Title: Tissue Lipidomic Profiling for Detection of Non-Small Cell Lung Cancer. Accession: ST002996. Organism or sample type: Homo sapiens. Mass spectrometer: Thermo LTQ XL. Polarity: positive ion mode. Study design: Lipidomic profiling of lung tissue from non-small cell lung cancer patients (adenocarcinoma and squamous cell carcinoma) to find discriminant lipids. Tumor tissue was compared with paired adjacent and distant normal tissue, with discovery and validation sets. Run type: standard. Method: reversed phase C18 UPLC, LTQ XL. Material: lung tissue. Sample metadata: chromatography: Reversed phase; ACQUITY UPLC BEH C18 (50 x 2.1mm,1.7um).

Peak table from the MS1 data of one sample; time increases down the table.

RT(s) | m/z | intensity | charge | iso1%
163 | 163.112 | 1.4e5 | - | -
163 | 452.394 | 1.1e5 | - | -
164 | 186.102 | 1.4e5 | - | -
165 | 143.118 | 1.7e5 | - | -
165 | 206.046 | 1.3e5 | - | -
165 | 518.493 | 1.3e5 | - | -
165 | 119.086 | 1.2e5 | - | -
165 | 170.092 | 1.1e5 | - | -
166 | 241.180 | 1.2e5 | - | -
168 | 223.063 | 2.0e5 | - | -
168 | 202.108 | 1.5e5 | - | -
168 | 355.284 | 1.5e5 | - | -
168 | 632.633 | 1.5e5 | - | -
168 | 771.616 | 1.3e5 | - | -
168 | 327.201 | 1.0e5 | - | -
169 | 444.398 | 2.7e5 | - | -
169 | 526.332 | 1.7e5 | - | -
170 | 386.399 | 1.6e5 | - | -
170 | 387.180 | 1.5e5 | - | -
170 | 193.108 | 1.5e5 | - | -
170 | 505.421 | 1.3e5 | - | -
170 | 134.060 | 1.3e5 | - | -
170 | 152.107 | 1.3e5 | - | -
171 | 429.388 | 2.7e5 | - | -
171 | 179.093 | 1.9e5 | - | -
171 | 486.390 | 1.0e5 | - | -
172 | 172.087 | 1.5e5 | - | -
172 | 507.271 | 1.3e5 | - | -
172 | 268.227 | 1.3e5 | - | -
172 | 222.134 | 1.2e5 | - | -
172 | 334.235 | 1.1e5 | - | -
174 | 457.435 | 3.0e5 | - | -
174 | 517.470 | 2.3e5 | - | -
174 | 184.985 | 1.5e5 | - | -
174 | 543.343 | 1.5e5 | - | -
174 | 145.985 | 1.5e5 | - | -
174 | 176.107 | 1.4e5 | - | -
174 | 184.108 | 1.1e5 | - | -
175 | 115.087 | 2.9e5 | - | -
175 | 145.105 | 2.7e5 | - | -
